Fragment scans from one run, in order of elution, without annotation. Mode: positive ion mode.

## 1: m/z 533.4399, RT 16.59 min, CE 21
# mass/charge,height
142.1224,100
450.0678,59
154.9480,54
253.9830,52
125.9663,51
66.9821,51
148.8808,45

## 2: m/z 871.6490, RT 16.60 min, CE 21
# mass/charge,height
209.2010,100
182.0521,13
93.1072,12
150.0945,11
393.1197,11
335.9354,11
195.2417,11
393.6872,11

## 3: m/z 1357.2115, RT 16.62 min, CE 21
# mass/charge,height
866.3669,100
1051.5752,99
397.0097,98
1059.5615,91
149.0632,89
520.1107,89
283.1877,87
766.6472,87

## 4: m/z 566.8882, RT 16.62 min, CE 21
# mass/charge,height
311.3136,100
158.9642,66
283.2829,61
327.3370,60
310.3101,59
282.2792,59
430.9120,54
328.3403,39
282.2982,39
64.9777,29
438.8183,28

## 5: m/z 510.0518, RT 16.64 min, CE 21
# mass/charge,height
115.0730,100
135.1581,89
217.8185,87
217.0866,86
80.0403,86
307.3698,85
330.9739,82
248.7464,78

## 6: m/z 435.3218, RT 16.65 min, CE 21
# mass/charge,height
435.3251,100
376.4272,39
431.1319,36
82.8807,34
82.0340,33
73.9917,29
318.7789,28

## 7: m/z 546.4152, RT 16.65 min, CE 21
# mass/charge,height
156.1383,100
185.9335,47
531.9977,46
343.2844,44
223.8806,44
403.2095,42
110.1398,39
96.9694,38
73.9061,34

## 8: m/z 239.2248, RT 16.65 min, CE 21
# mass/charge,height
102.1277,100
239.2247,10
54.0329,8
141.0328,7

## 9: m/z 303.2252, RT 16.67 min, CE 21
# mass/charge,height
102.1277,100
119.1339,7
221.8751,7
107.9564,7
126.1386,7
116.9236,7
124.9705,7

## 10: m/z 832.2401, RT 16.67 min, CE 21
# mass/charge,height
832.2394,100
355.0702,58
221.0852,18
415.0380,13
299.0617,12
239.0953,11
281.0519,8
537.1249,7
197.9344,7
283.8961,7
718.8683,6
470.3683,6
308.2071,6
103.9490,6

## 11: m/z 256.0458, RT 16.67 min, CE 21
# mass/charge,height
256.0460,100
194.0092,62
125.1073,8

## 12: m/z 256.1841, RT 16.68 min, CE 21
# mass/charge,height
256.1839,100
194.0092,4
125.1075,1
88.0757,1
174.1060,1

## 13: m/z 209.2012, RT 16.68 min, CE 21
# mass/charge,height
209.2011,100
149.0233,4
167.0342,1

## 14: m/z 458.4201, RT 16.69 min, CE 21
# mass/charge,height
88.1123,100
80.8764,77
305.1330,75
88.9468,74
365.3331,73
257.7149,67
236.9472,62

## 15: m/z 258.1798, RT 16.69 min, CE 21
# mass/charge,height
258.1789,100
196.0049,11
170.9088,4
66.0043,4
87.9952,3

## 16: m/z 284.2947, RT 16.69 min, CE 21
# mass/charge,height
284.2945,100
284.0558,1

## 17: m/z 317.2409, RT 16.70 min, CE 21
# mass/charge,height
102.1277,100
284.3410,8

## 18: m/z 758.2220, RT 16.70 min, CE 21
# mass/charge,height
758.2220,100
299.0614,29
415.0361,16
503.1084,12
429.0889,12
359.0287,12
149.0450,11
355.0704,9
281.0510,8
221.0848,7
341.0180,5
184.0732,4
239.0966,4
360.2820,4
183.0180,4
225.0420,4
170.9566,3
672.9211,3
173.8698,3
173.1364,3

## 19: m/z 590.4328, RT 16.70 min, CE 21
# mass/charge,height
102.1276,100
590.4321,74
430.4505,24
263.9893,24
345.3208,23
392.7323,23
167.9112,23
174.9224,22
156.9236,22

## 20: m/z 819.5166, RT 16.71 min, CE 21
# mass/charge,height
156.1750,100
624.7637,54
389.9814,52
351.2395,50
115.9729,50
417.2377,48
803.9026,45
263.9506,44
381.6823,43
350.3794,42

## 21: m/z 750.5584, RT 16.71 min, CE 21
# mass/charge,height
88.1120,100
750.5582,59

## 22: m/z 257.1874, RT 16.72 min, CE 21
# mass/charge,height
257.1874,100
195.0125,3
196.0045,1
194.0092,1
182.0959,1
215.1702,1

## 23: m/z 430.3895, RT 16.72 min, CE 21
# mass/charge,height
158.9640,100
60.0808,12
64.9774,10
430.3886,9
173.9956,5
174.0702,5
117.8546,5
237.9447,5
119.9924,4
90.0401,4
75.0471,4
168.2066,4
94.0306,4
412.0905,4
221.7977,4

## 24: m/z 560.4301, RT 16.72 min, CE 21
# mass/charge,height
170.1540,100
548.8090,45
231.2735,42
516.2124,41
158.9639,40
518.4498,38
502.8758,37
289.8663,36
167.1134,36
353.2675,36
266.0952,35
110.8484,34
68.0575,33
426.0765,33
230.7983,32

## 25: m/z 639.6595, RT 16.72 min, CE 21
# mass/charge,height
102.1277,100
639.6584,34
103.1307,24
554.1449,17
393.2344,17
538.5366,16
288.2290,16
196.2100,15
495.5868,15
209.2256,14
161.9484,14
251.2071,14

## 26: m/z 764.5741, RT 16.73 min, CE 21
# mass/charge,height
102.1276,100
764.5739,35

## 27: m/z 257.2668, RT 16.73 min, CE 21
# mass/charge,height
257.2668,100
196.0053,2
195.0127,1
88.0760,1
69.9484,1
201.1919,1
100.8709,1

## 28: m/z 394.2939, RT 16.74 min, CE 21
# mass/charge,height
209.1174,100
394.2987,42
71.0856,38
195.1233,38
149.0243,31
372.7885,27
150.0273,27
192.9718,27
248.0643,26
297.2797,25
182.2166,24

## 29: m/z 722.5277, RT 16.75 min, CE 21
# mass/charge,height
722.5271,100
663.4514,29
607.3905,25
551.3284,19
495.2655,9
587.7028,2
138.8528,2
161.8261,2
536.4434,2
483.1969,2
561.6865,2
111.9104,2

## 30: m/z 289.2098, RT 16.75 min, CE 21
# mass/charge,height
88.1120,100
202.0656,19
106.0786,16
94.8735,16
81.9983,14
69.0524,13
243.7627,13
84.0502,12

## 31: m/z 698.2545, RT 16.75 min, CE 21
# mass/charge,height
698.2559,100
295.1034,46
221.0844,41
369.1230,25
102.1277,22
192.8709,20
548.6115,20

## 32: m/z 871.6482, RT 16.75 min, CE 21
# mass/charge,height
209.2011,100
592.5975,13
650.1843,12
127.8455,12
638.0498,11
283.3454,11
739.2426,11
182.8474,10
349.7503,10
631.4382,10
488.7541,10
101.8985,10

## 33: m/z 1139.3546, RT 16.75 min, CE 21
# mass/charge,height
1030.5825,100
698.9814,97
253.2668,88
612.7191,75
220.7842,70
226.1666,69
151.0283,69

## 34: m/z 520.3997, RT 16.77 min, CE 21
# mass/charge,height
86.5740,100
86.4836,93
165.2321,93
150.4678,90
174.5400,89
75.9695,86
302.7769,85
155.4461,82
305.7565,82

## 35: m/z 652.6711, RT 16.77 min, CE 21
# mass/charge,height
88.1120,100
652.6740,38
565.5665,10
155.8117,7
222.8987,7
345.0741,7
609.7704,7
271.1379,7
533.7390,7
565.9699,7
394.0536,6
361.9261,6

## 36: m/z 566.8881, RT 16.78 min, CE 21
# mass/charge,height
328.3412,100
283.2829,100
282.2795,94
158.9642,92
430.9142,72
299.3044,67
310.3294,67
310.3098,66
327.3377,58
311.3136,47
300.3090,42
208.7926,41
162.1281,36

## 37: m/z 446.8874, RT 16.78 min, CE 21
# mass/charge,height
174.9381,100
149.0235,56
80.1087,39
94.0407,37
133.9644,36
77.0604,34

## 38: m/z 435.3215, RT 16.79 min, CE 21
# mass/charge,height
435.3243,100
218.8926,30
298.7452,30
280.2217,24
86.0858,23
160.9250,22

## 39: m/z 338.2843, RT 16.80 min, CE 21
# mass/charge,height
338.2866,100
256.2635,81
321.3145,14
303.3044,13
83.0857,7

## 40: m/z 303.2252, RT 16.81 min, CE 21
# mass/charge,height
102.1276,100
88.1122,18
268.8886,9
188.8665,9

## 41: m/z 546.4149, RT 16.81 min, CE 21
# mass/charge,height
156.1381,100
359.4190,36
85.9893,35
503.6081,32
246.9450,32
105.0949,30
467.3687,29

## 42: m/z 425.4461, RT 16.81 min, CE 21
# mass/charge,height
68.7339,100
129.8779,98
66.1037,98
406.0752,90
77.6518,89
69.8501,88
152.6805,84
119.1806,84
63.6881,80

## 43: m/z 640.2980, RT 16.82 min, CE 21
# mass/charge,height
102.1277,100
103.1313,22
374.7964,14
544.7599,13
586.5232,12
354.0860,12
416.2455,12
364.3825,12
88.0690,11
166.9499,11
71.9548,9

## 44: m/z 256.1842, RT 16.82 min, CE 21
# mass/charge,height
256.1841,100
194.0094,4
125.1073,1
88.0756,1

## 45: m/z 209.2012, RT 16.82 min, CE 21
# mass/charge,height
209.2010,100
149.0232,5
167.0337,1

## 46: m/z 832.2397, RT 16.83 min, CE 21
# mass/charge,height
356.0703,100
355.0700,97
299.0612,65
170.1909,48
170.1542,39
287.0308,35
524.7801,33
281.0513,32
277.1769,32
533.1994,29
274.0104,29

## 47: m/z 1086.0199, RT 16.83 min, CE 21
# mass/charge,height
141.4368,100
138.2446,95
214.0542,93
170.8178,87

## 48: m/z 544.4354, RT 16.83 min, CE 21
# mass/charge,height
227.0835,100
203.1673,56
206.0667,55
393.4565,53
102.1275,51
178.9478,50
107.9280,50
247.8979,46

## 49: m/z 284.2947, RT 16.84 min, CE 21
# mass/charge,height
284.2946,100
88.0757,1

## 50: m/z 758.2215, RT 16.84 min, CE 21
# mass/charge,height
758.2212,100
299.0617,27
355.0702,15
359.0289,15
281.0515,14
415.0373,14
429.0889,13
341.0178,11
221.0850,10
503.1059,10
149.0450,9
225.0430,7
167.0555,4
127.0943,4
607.4179,3
121.1095,3

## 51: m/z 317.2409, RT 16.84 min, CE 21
# mass/charge,height
102.1277,100
166.8679,10
298.0294,10
110.9710,8
67.0982,8
203.0705,8

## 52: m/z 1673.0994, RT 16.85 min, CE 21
# mass/charge,height
706.9913,100
1149.5817,96
447.4227,96
170.1944,88
188.4265,85
752.5335,84
169.8559,81
236.1701,79

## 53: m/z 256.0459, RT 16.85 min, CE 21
# mass/charge,height
256.0459,100
194.0092,60
125.1072,8
88.0757,8

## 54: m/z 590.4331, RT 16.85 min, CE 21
# mass/charge,height
102.1277,100
590.4327,31
439.2253,21
552.5605,17
177.0114,16
112.9361,16
256.7789,16
113.9733,15
89.9699,15

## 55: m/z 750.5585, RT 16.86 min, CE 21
# mass/charge,height
88.1120,100
750.5581,67

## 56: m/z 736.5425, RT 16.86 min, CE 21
# mass/charge,height
736.5430,100
663.4505,16
607.3904,16
551.3289,11
495.2681,5
232.7951,3
643.9869,3
311.3533,3
459.3633,3
281.3258,3
96.9659,2

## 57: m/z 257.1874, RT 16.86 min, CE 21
# mass/charge,height
257.1875,100
195.0126,3
196.0056,1
238.8172,1
247.1312,1

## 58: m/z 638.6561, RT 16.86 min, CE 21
# mass/charge,height
102.1277,100
638.6566,25
565.5703,12
537.5345,10
281.2960,7
377.3557,6
71.9421,6
105.0603,5
109.0849,5
156.9508,5
437.1986,5
478.5815,5
264.8802,4
429.5150,4

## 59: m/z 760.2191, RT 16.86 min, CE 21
# mass/charge,height
184.0735,100
431.0895,35
733.2257,32
669.9133,27
80.9478,26
540.4207,25
657.3618,24
248.1679,24
224.7912,24
673.1296,23
327.8842,22
114.9986,22
187.1554,22
94.1048,22
359.4186,22

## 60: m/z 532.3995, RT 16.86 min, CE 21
# mass/charge,height
142.1227,100
238.9884,29
152.9713,27
514.7424,27
211.1328,27
407.3567,27
434.8351,27
92.8973,26
359.1636,26
245.9991,26
88.0781,26

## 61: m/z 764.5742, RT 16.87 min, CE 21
# mass/charge,height
102.1277,100
764.5740,37

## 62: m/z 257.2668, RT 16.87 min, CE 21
# mass/charge,height
257.2669,100
195.0121,3
196.0055,2
85.0990,1
70.0587,1
118.8764,1

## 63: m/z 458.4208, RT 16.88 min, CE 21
# mass/charge,height
372.8954,100
88.1120,86
281.9724,79
64.9773,75
304.9386,73
91.9403,67
173.1581,65
55.9686,60

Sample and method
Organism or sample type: Homo sapiens; human cytomegalovirus
Instrument: Thermo Orbitrap Exploris 240
Method: positive mode, reversed phase C18
Time: 72 hours post infection
Treatment: HCMV infection with vehicle (water)
Strain: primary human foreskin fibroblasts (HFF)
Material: cultured primary fibroblast cells
This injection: dna synthesis inhibtor: H20 Time
Title: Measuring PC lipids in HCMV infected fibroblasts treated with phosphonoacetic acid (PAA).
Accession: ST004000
